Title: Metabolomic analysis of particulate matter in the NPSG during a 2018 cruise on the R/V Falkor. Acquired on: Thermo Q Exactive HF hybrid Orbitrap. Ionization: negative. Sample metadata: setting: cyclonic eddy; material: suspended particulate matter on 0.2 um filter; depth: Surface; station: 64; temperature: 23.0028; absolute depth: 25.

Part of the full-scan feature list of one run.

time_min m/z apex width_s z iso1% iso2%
12.65 91.029 8.3e5 18 - - -
12.69 106.040 5.0e6 18 - - -
12.69 109.040 1.6e6 18 - - -
12.69 83.024 1.4e6 10 - - -
12.72 96.959 1.1e6 6 - - -
12.75 60.983 8.6e5 5 - - -
12.80 96.959 1.8e6 5 - - -
12.83 90.970 2.8e6 199 - - -
12.90 60.983 1.1e6 10 - - -
12.95 180.957 2.3e6 3 - - -
12.95 100.984 2.3e6 4 - - -
12.95 122.967 2.2e6 4 - - -
12.95 140.965 2.0e6 4 1 15 -
12.95 80.011 9.5e5 4 - - -
12.96 61.017 7.4e5 4 - - -
12.99 171.991 9.0e5 5 - - -
12.99 176.932 6.8e5 6 - - -
13.03 118.941 8.7e6 6 - - -
13.03 336.859 1.2e6 6 - - -
13.03 336.847 9.2e5 6 - - -
13.03 238.879 8.5e5 5 - - -
13.10 60.967 7.9e5 17 - - -
13.12 97.958 1.1e7 7 - - -
13.16 216.909 6.3e7 4 - - -
13.16 118.941 1.7e7 4 - - -
13.16 218.905 5.8e6 4 - - -
13.16 434.814 5.2e6 6 1 21 35
13.16 96.977 2.7e6 24 - - -
13.16 95.951 1.1e6 25 - - -
13.16 450.791 8.8e5 5 - - -
13.18 412.845 8.3e5 7 - - -
13.18 227.347 7.0e5 27 - - -
13.19 196.931 4.8e6 28 - - -
13.19 107.035 1.5e6 13 - - -
13.19 642.820 9.2e5 7 - - -
13.19 100.959 7.3e5 29 - - -
13.21 96.959 1.8e9 32 1 0 5
13.21 97.958 1.4e7 7 - - -
13.21 79.956 9.1e6 26 - - -
13.21 292.895 2.9e6 13 - - -
13.21 107.944 1.2e6 17 - - -
13.21 318.857 1.1e6 26 - - -
13.21 332.838 1.0e6 23 - - -
13.21 510.799 9.2e5 25 - - -
13.22 194.927 2.6e8 31 - - -
13.22 196.923 2.5e7 28 - - -
13.22 330.842 6.4e6 32 - - -
13.22 195.926 4.3e6 29 - - -
13.22 412.832 3.1e6 24 1 19 32
13.22 96.714 1.5e6 13 - - -
13.22 97.205 1.5e6 26 - - -
13.22 81.952 9.2e5 25 - - -
13.22 60.983 8.9e5 11 - - -
13.24 314.865 4.5e7 33 1 15 26
13.24 96.941 2.6e6 18 - - -
13.24 174.937 1.3e6 22 - - -
13.25 106.040 5.4e6 13 - - -
13.25 532.768 2.7e6 15 1 31 46
13.25 176.997 2.6e6 4 - - -
13.25 625.794 9.6e5 21 - - -
13.25 145.051 8.6e5 18 - - -
13.27 176.916 2.8e6 32 - - -
13.27 61.001 8.6e5 6 - - -
13.30 216.909 7.0e7 4 - - -
13.30 118.941 2.1e7 4 - - -
13.30 434.814 6.6e6 4 - - -
13.30 218.905 6.0e6 4 - - -
13.30 436.810 2.1e6 4 - - -
13.30 111.946 7.7e5 8 - - -
13.35 106.040 3.2e6 4 - - -
13.35 83.024 1.2e6 8 - - -
13.36 195.931 8.1e5 28 - - -
13.38 96.941 2.1e6 15 - - -
13.41 107.035 1.6e6 8 - - -
13.48 216.909 3.0e7 5 - - -
13.48 118.941 1.0e7 4 - - -
13.48 434.814 3.6e6 6 - - -
13.48 218.905 2.4e6 5 - - -
13.48 217.897 1.3e6 53 - - -
13.48 436.811 9.6e5 5 - - -
13.48 336.846 7.9e5 6 - - -
13.48 238.879 7.2e5 4 - - -
13.56 218.894 1.8e6 52 - - -
13.56 434.800 8.3e5 36 - - -
13.57 232.874 1.7e6 47 - - -
13.59 96.977 9.0e5 16 - - -
13.65 216.897 9.0e6 54 - - -
13.65 106.040 7.6e6 9 1 6 -
13.65 107.035 2.7e6 9 - - -
13.65 91.029 1.3e6 10 - - -
13.65 145.051 9.7e5 9 - - -
13.65 130.040 8.0e5 4 - - -
13.65 131.035 8.0e5 5 - - -
13.65 118.040 7.4e5 6 - - -
13.65 120.056 7.0e5 9 - - -
13.65 133.051 6.8e5 4 - - -
13.68 83.024 1.8e6 9 - - -
13.69 109.040 1.6e6 9 - - -
13.71 138.937 1.5e6 48 - - -
13.71 336.834 7.8e5 26 - - -
13.72 60.983 1.1e6 25 - - -
13.75 97.958 3.6e6 11 - - -
13.77 136.939 1.1e7 65 1 14 -
13.80 62.996 6.3e6 711 - - -
13.80 60.983 9.6e5 8 - - -
13.81 152.917 1.9e6 53 - - -
13.86 176.932 1.1e6 5 - - -
13.86 238.879 9.5e5 5 - - -
13.87 213.078 1.3e6 710 - - -
13.89 83.024 1.7e6 20 - - -
13.89 60.967 8.8e5 4 - - -
13.92 132.983 9.6e5 12 - - -
13.95 60.983 1.1e6 9 - - -
14.03 61.001 1.1e6 52 - - -
14.06 156.012 1.4e6 490 - - -
14.07 60.983 9.8e5 10 - - -
14.21 106.040 6.0e6 6 - - -
14.21 107.035 2.1e6 6 - - -
14.21 132.056 1.1e6 7 - - -
14.21 145.051 9.7e5 4 - - -
14.21 68.013 7.9e5 4 - - -
14.21 65.013 7.7e5 5 - - -
14.36 61.001 8.3e5 8 - - -
14.58 60.983 1.1e6 24 - - -
14.61 118.941 2.8e6 4 - - -
14.61 100.984 1.4e6 4 - - -
14.61 140.965 1.2e6 6 - - -
14.61 180.957 9.8e5 7 - - -
14.62 83.024 1.9e6 6 - - -
14.62 68.013 7.8e5 5 - - -
14.68 61.001 1.1e6 29 - - -
14.71 106.040 5.9e6 16 - - -
14.71 65.013 8.3e5 5 - - -
14.85 106.040 7.8e6 5 1 6 1
14.85 107.035 3.1e6 4 1 4 -
14.85 109.040 2.0e6 7 - - -
14.85 83.024 1.7e6 7 - - -
14.85 132.056 1.5e6 5 - - -
14.85 91.029 1.3e6 5 - - -
14.85 145.051 1.2e6 5 - - -
14.85 131.035 8.8e5 4 - - -
14.85 148.051 8.6e5 4 - - -
14.85 92.024 8.4e5 4 - - -
14.85 65.013 7.9e5 4 - - -
14.85 122.035 7.4e5 4 - - -
14.85 136.051 7.2e5 5 - - -
14.85 118.040 7.1e5 4 - - -
14.85 134.035 6.8e5 5 - - -
14.87 61.001 7.9e5 10 - - -
14.87 120.056 7.5e5 5 - - -
14.87 105.045 7.1e5 5 - - -
14.88 60.983 9.2e5 11 - - -
14.93 60.983 9.6e5 18 - - -
15.08 60.983 9.4e5 8 - - -
15.11 212.075 1.0e7 711 - - -
15.18 100.984 8.9e5 5 - - -
15.19 60.983 9.5e5 11 - - -
15.22 94.979 1.8e6 15 - - -
15.27 94.979 1.7e6 8 - - -
15.28 131.035 6.9e5 4 - - -
15.30 61.001 7.2e5 10 - - -
15.42 94.979 1.6e6 5 - - -
15.43 100.984 1.2e6 4 - - -
15.43 68.013 8.3e5 5 - - -
15.43 118.941 8.1e5 4 - - -
15.43 65.013 7.7e5 5 - - -
15.60 94.979 1.8e6 12 - - -
15.63 116.927 9.4e5 5 - - -
15.68 60.983 9.5e5 21 - - -
15.72 94.979 1.5e6 9 - - -
15.81 116.927 3.5e6 32 - - -
15.81 65.013 8.0e5 4 - - -
15.92 60.983 1.1e6 13 - - -
16.01 132.056 1.5e6 10 - - -
16.01 65.013 7.4e5 4 - - -
16.01 92.024 7.2e5 3 - - -
16.04 94.979 1.8e6 31 - - -
16.06 60.983 9.7e5 15 - - -
16.12 106.040 8.8e6 6 1 5 2
16.12 107.035 2.7e6 7 1 5 -
16.12 109.040 2.3e6 7 1 7 -
16.12 91.029 1.4e6 7 - - -
16.12 145.051 1.2e6 6 1 9 -
16.12 136.051 8.8e5 7 - - -
16.12 148.051 8.7e5 4 - - -
16.12 120.056 8.5e5 4 - - -
16.12 122.035 8.5e5 5 - - -
16.12 134.035 7.8e5 4 - - -
16.12 131.035 7.3e5 4 - - -
16.12 130.040 7.2e5 5 - - -
16.12 121.051 7.2e5 4 - - -
16.12 118.040 7.1e5 4 - - -
16.12 105.045 7.0e5 13 - - -
16.13 83.024 2.3e6 6 - - -
16.13 68.013 8.7e5 6 - - -
16.13 82.029 7.6e5 6 - - -
16.15 75.993 1.2e6 226 - - -
16.18 60.983 1.0e6 5 - - -
16.27 60.983 9.6e5 8 - - -
16.51 60.983 9.4e5 5 - - -
16.53 133.984 7.7e5 220 - - -
16.63 60.983 9.3e5 7 - - -
16.63 61.002 7.3e5 5 - - -
16.71 132.983 2.2e6 172 - - -
16.76 173.104 1.1e6 42 - - -
16.80 94.979 1.6e6 37 - - -
16.85 61.001 7.6e5 14 - - -
16.97 60.983 9.4e5 4 - - -
17.14 94.979 1.5e6 12 - - -
17.14 60.983 1.0e6 14 - - -
17.18 148.051 6.8e5 13 - - -
17.30 109.040 2.1e6 16 - - -
17.30 92.024 7.8e5 16 - - -
17.32 106.040 5.8e6 19 - - -
17.32 83.024 2.3e6 13 - - -
17.32 96.959 1.7e6 5 - - -
17.32 68.013 1.1e6 13 - - -
17.32 60.983 1.1e6 11 - - -
17.32 82.029 8.2e5 12 - - -
17.32 136.051 6.8e5 14 - - -
17.35 94.979 1.4e6 9 - - -
17.41 96.959 1.6e6 12 - - -
17.44 68.013 1.1e6 4 - - -
17.49 60.983 1.0e6 6 - - -
17.53 60.983 1.0e6 8 - - -
17.55 94.979 1.5e6 38 - - -
17.61 107.035 2.4e6 15 - - -
17.70 109.040 2.3e6 16 1 6 -
17.70 65.013 9.4e5 5 - - -
17.70 92.024 8.3e5 7 - - -
17.73 60.983 8.7e5 12 - - -
17.78 148.961 8.9e5 316 - - -
17.78 107.036 8.6e5 8 - - -
17.82 109.040 1.7e6 20 - - -
17.87 60.983 9.5e5 10 - - -
17.91 134.981 7.0e5 323 - - -
18.14 60.983 9.8e5 24 - - -
18.17 132.983 2.2e6 105 - - -
18.17 61.001 1.1e6 24 - - -
18.22 94.979 1.5e6 9 - - -
18.22 121.051 6.9e5 30 - - -
18.28 74.993 8.2e6 346 - - -
18.31 60.983 1.1e6 8 - - -
18.34 94.979 1.5e6 6 - - -
18.34 76.990 1.4e6 342 - - -
18.39 109.040 3.4e6 14 1 7 -
18.39 83.024 3.2e6 5 - - -
18.39 107.035 3.2e6 15 1 6 -
18.39 145.051 1.5e6 4 - - -
18.39 136.051 1.2e6 4 - - -
18.39 122.035 1.1e6 4 - - -
18.39 134.035 9.6e5 4 - - -
18.39 82.029 9.2e5 4 - - -
18.39 65.013 8.9e5 5 - - -
18.39 66.009 8.3e5 4 - - -
18.39 120.056 8.0e5 14 - - -
18.39 107.024 7.5e5 6 - - -
18.48 94.979 1.3e6 26 - - -
18.54 60.983 9.5e5 11 - - -
18.58 68.013 1.3e6 7 - - -
18.63 132.983 2.0e6 26 - - -
18.80 109.040 2.5e6 20 - - -
19.01 94.979 1.3e6 11 - - -
19.04 60.983 1.1e6 19 - - -
19.07 132.983 1.8e6 23 - - -
19.13 61.001 8.1e5 5 - - -
19.29 90.970 3.9e6 336 - - -
19.38 94.979 1.4e6 133 - - -
19.38 60.983 1.0e6 14 - - -
19.39 109.040 3.6e6 8 - - -
19.39 82.029 1.3e6 6 - - -
19.39 136.051 9.7e5 8 - - -
19.39 65.997 7.6e5 6 - - -
19.39 86.024 7.1e5 6 - - -
19.50 140.965 3.4e6 32 1 15 16
19.50 156.942 1.6e6 27 - - -
19.50 65.013 1.0e6 5 - - -
19.53 61.017 7.0e5 4 - - -
19.54 60.967 9.6e5 4 - - -
19.54 182.955 7.9e5 40 - - -
19.56 180.957 5.7e6 43 - - -
19.57 222.915 1.2e6 40 - - -
19.60 131.035 8.3e5 6 - - -
19.62 106.040 8.9e6 8 - - -
19.62 107.035 2.9e6 7 - - -
19.62 109.040 2.9e6 9 1 5 -
19.62 132.056 1.7e6 24 - - -
19.62 145.051 1.3e6 9 - - -
19.62 148.051 1.2e6 4 - - -
19.62 60.983 1.1e6 20 - - -
19.62 122.035 1.0e6 5 - - -
19.62 92.024 9.9e5 5 - - -
19.62 136.051 9.5e5 8 - - -
19.62 105.045 8.0e5 8 - - -
19.62 134.035 7.9e5 8 - - -
19.62 163.062 7.7e5 6 - - -
19.62 66.009 7.6e5 11 - - -
19.62 121.051 7.1e5 7 - - -
19.62 107.024 7.1e5 5 - - -
19.65 262.908 1.1e6 41 - - -
19.65 247.931 7.4e5 35 1 21 -
19.68 181.958 7.5e5 32 - - -
19.69 246.930 5.5e6 55 - - -
19.69 312.902 2.7e6 58 - - -
19.69 248.928 7.5e5 41 - - -
19.71 378.874 1.1e6 46 - - -
19.75 286.923 1.9e6 56 - - -
19.75 122.035 1.1e6 5 - - -
19.75 118.040 9.1e5 4 - - -
19.75 66.009 7.5e5 10 - - -
19.75 130.040 6.9e5 7 - - -
19.77 60.983 1.1e6 10 - - -
19.78 418.867 2.4e6 60 - - -
19.78 328.880 9.5e5 45 - - -
19.80 524.831 1.2e6 56 - - -
19.81 60.992 6.0e8 711 1 1 -
19.81 394.851 6.8e5 49 - - -
19.87 356.885 3.6e6 87 1 20 -
19.87 60.983 1.1e6 29 - - -
19.87 61.115 7.5e5 5 - - -
19.89 336.889 3.4e6 76 - - -
19.89 60.869 7.2e5 9 - - -
19.90 303.903 3.5e6 76 - - -
19.90 352.895 2.4e6 69 1 17 17
19.90 250.921 2.0e6 69 - - -
19.90 410.368 9.4e5 67 - - -
19.90 458.859 8.2e5 55 - - -
19.92 442.851 1.7e6 71 - - -
19.92 60.967 1.2e6 9 - - -
19.92 61.017 9.7e5 17 - - -
19.93 61.996 9.1e5 706 - - -
19.93 61.017 7.5e5 8 - - -
19.95 283.906 2.1e6 51 - - -
19.95 357.386 8.3e5 42 - - -
19.95 390.372 7.8e5 53 - - -
19.95 304.404 7.5e5 27 - - -
19.95 311.892 7.4e5 55 - - -
19.99 337.888 6.8e5 30 - - -
20.01 337.390 9.1e5 55 - - -
20.04 389.871 3.0e6 77 - - -
20.08 60.870 7.2e5 15 - - -
20.12 96.987 3.9e6 39 - - -
20.12 409.868 3.2e6 85 1 23 -
20.12 727.761 7.1e5 11 - - -
20.14 106.040 6.1e6 11 - - -
20.15 61.001 1.3e6 37 - - -
20.18 397.859 1.2e6 62 - - -
20.20 163.963 1.4e6 112 - - -
20.20 344.877 9.7e5 57 - - -
20.20 417.856 9.6e5 68 - - -
20.27 96.987 3.9e6 4 - - -
20.27 523.820 9.6e5 18 - - -
20.30 364.873 1.1e6 64 - - -
20.35 470.838 7.2e5 39 - - -
20.36 450.842 8.7e5 50 - - -
20.39 462.850 2.4e6 85 - - -
20.39 503.824 9.9e5 47 - - -
20.39 291.896 9.0e5 56 - - -
20.39 138.941 7.8e5 33 - - -
20.42 105.045 7.2e5 15 - - -
20.44 188.939 4.0e7 114 - - -
20.44 106.040 7.4e6 17 - - -
20.44 515.832 2.7e6 107 - - -
20.44 136.051 1.0e6 5 - - -
20.44 65.013 1.0e6 8 - - -
20.57 120.056 9.9e5 4 - - -
20.60 495.836 2.9e6 107 - - -
20.61 568.814 1.9e6 73 - - -
20.61 189.942 1.1e6 110 - - -
20.64 60.983 1.2e6 13 - - -
20.64 516.333 7.8e5 43 - - -
20.67 496.337 7.0e5 77 - - -
20.71 272.922 4.2e6 108 - - -
20.74 228.932 1.1e8 111 - - -
20.74 162.959 9.4e7 113 - - -
20.74 602.802 6.8e5 5 - - -
20.76 268.925 3.4e7 103 - - -
20.76 202.952 4.3e6 102 - - -
20.76 336.901 1.6e6 100 - - -
20.76 727.757 7.7e5 25 - - -
20.77 230.936 1.6e6 107 - - -
20.79 106.040 8.6e6 17 1 6 -
20.79 548.817 2.1e6 105 - - -
20.79 65.013 1.2e6 6 - - -
20.79 92.024 1.1e6 6 - - -
20.79 122.035 1.0e6 7 - - -
20.79 107.024 9.1e5 4 - - -
20.79 118.040 7.8e5 4 - - -
20.79 81.045 7.4e5 7 - - -
20.80 229.935 2.8e6 106 - - -
20.80 68.013 1.6e6 6 - - -
20.80 136.051 8.9e5 11 - - -
20.82 60.983 1.1e6 25 - - -
20.86 168.972 7.6e5 80 - - -
20.88 760.751 2.3e6 48 - - -
20.88 674.774 1.2e6 10 1 25 -
20.88 356.904 1.1e6 94 - - -
20.88 754.418 8.4e5 19 - - -
20.89 83.024 4.4e6 4 - - -
20.89 441.864 1.9e6 92 - - -
